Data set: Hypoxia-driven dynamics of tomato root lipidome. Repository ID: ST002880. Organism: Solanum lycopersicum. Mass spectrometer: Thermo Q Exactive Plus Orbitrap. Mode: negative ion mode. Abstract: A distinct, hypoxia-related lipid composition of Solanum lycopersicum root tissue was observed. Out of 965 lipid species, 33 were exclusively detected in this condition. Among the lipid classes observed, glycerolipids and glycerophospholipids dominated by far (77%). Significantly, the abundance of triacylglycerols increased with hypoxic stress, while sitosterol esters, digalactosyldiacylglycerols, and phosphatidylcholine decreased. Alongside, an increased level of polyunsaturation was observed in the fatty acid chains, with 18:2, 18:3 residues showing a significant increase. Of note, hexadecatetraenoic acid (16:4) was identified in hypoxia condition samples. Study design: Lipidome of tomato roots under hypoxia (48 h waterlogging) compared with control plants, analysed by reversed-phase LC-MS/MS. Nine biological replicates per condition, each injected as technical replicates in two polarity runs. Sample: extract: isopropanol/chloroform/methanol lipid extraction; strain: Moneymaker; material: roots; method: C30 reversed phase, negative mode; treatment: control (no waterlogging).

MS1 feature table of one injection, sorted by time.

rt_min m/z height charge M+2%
1.01 493.2293 1.6e5 - -
1.01 225.0765 1.4e5 - -
1.01 147.0441 1.4e5 - -
1.01 247.1187 1.4e5 - -
1.01 299.1864 1.4e5 - -
1.01 273.1347 1.4e5 - -
1.01 583.2609 1.4e5 - -
1.01 261.9143 1.4e5 - -
1.01 204.0661 1.3e5 - -
1.01 203.0556 1.3e5 - -
1.01 213.0764 1.3e5 - -
1.01 318.0619 1.3e5 - -
1.01 301.1296 1.3e5 - -
1.01 179.0706 1.3e5 - -
1.01 341.1609 1.3e5 - -
1.01 379.1612 1.3e5 - -
1.01 241.1081 1.2e5 - -
1.01 260.9163 1.2e5 - -
1.01 793.4386 1.2e5 - -
1.01 259.1188 1.2e5 - -
1.01 197.1177 1.2e5 - -
1.01 329.0871 1.2e5 - -
1.01 253.1083 1.1e5 - -
1.01 283.1182 1.1e5 - -
1.01 219.1235 1.1e5 - -
1.01 271.1188 1.1e5 - -
1.01 353.1371 1.1e5 - -
1.01 205.0864 1.0e5 - -
1.01 393.1775 9.8e4 - -
1.01 355.1766 9.8e4 - -
1.01 405.1388 9.6e4 - -
1.01 223.0973 9.5e4 - -
1.01 289.1297 9.5e4 - -
1.01 275.1503 9.1e4 - -
1.01 162.0187 9.1e4 - -
1.01 199.0606 8.5e4 - -
1.01 167.0704 8.3e4 - -
1.01 357.1923 8.1e4 - -
1.01 214.1081 7.8e4 - -
1.01 275.0565 7.7e4 - -
1.01 243.0872 7.5e4 - -
1.01 233.1028 7.3e4 - -
1.01 159.0391 7.3e4 - -
1.01 337.1664 6.9e4 - -
1.01 127.0388 6.9e4 - -
1.04 255.1239 5.9e5 - -
1.04 241.1445 5.4e5 - -
1.04 227.1286 5.1e5 - -
1.04 169.0861 4.8e5 - -
1.04 195.0656 4.7e5 - -
1.04 229.1443 4.2e5 - -
1.04 213.1128 4.1e5 - -
1.04 235.1702 4.1e5 - -
1.04 307.1554 3.9e5 - -
1.04 325.2022 3.8e5 - -
1.04 168.0294 2.7e5 - -
1.04 183.1019 2.6e5 - -
1.04 152.0343 2.6e5 - -
1.04 287.0023 2.5e5 - -
1.04 303.1451 2.5e5 - -
1.04 255.1602 2.4e5 - -
1.04 297.1708 2.4e5 - -
1.04 257.1395 2.3e5 - -
1.04 217.1442 2.2e5 - -
1.04 181.0863 2.2e5 - -
1.04 115.0751 2.2e5 - -
1.04 199.1334 2.0e5 - -
1.04 135.0440 2.0e5 - -
1.04 185.1176 1.8e5 - -
1.04 231.1600 1.7e5 - -
1.04 291.0699 1.6e5 - -
1.04 273.1711 1.6e5 - -
1.04 317.1607 1.4e5 - -
1.04 155.0703 1.4e5 - -
1.04 327.1815 1.3e5 - -
1.04 311.1503 1.3e5 - -
1.04 211.1335 1.3e5 - -
1.04 103.0386 1.2e5 - -
1.04 259.1551 1.2e5 - -
1.04 115.0387 1.2e5 - -
1.04 346.0758 1.1e5 - -
1.04 301.2023 1.1e5 - -
1.04 311.1868 1.1e5 - -
1.04 323.1503 1.1e5 - -
1.04 345.1560 1.1e5 - -
1.04 128.0341 1.1e5 - -
1.04 281.1399 1.0e5 - -
1.04 353.1611 9.6e4 - -
1.04 337.1300 9.6e4 - -
1.04 287.0448 6.6e4 - -
1.06 251.0174 4.9e5 - -
1.06 235.9417 2.0e5 - -
1.06 105.0179 1.2e5 - -
1.06 313.2024 7.8e4 - -
1.09 166.0501 1.4e5 - -
1.12 193.0863 5.0e5 - -
1.12 421.2083 2.3e5 - -
1.12 209.1542 1.7e5 - -
1.12 423.1641 1.5e5 - -
1.12 381.1533 7.2e4 - -
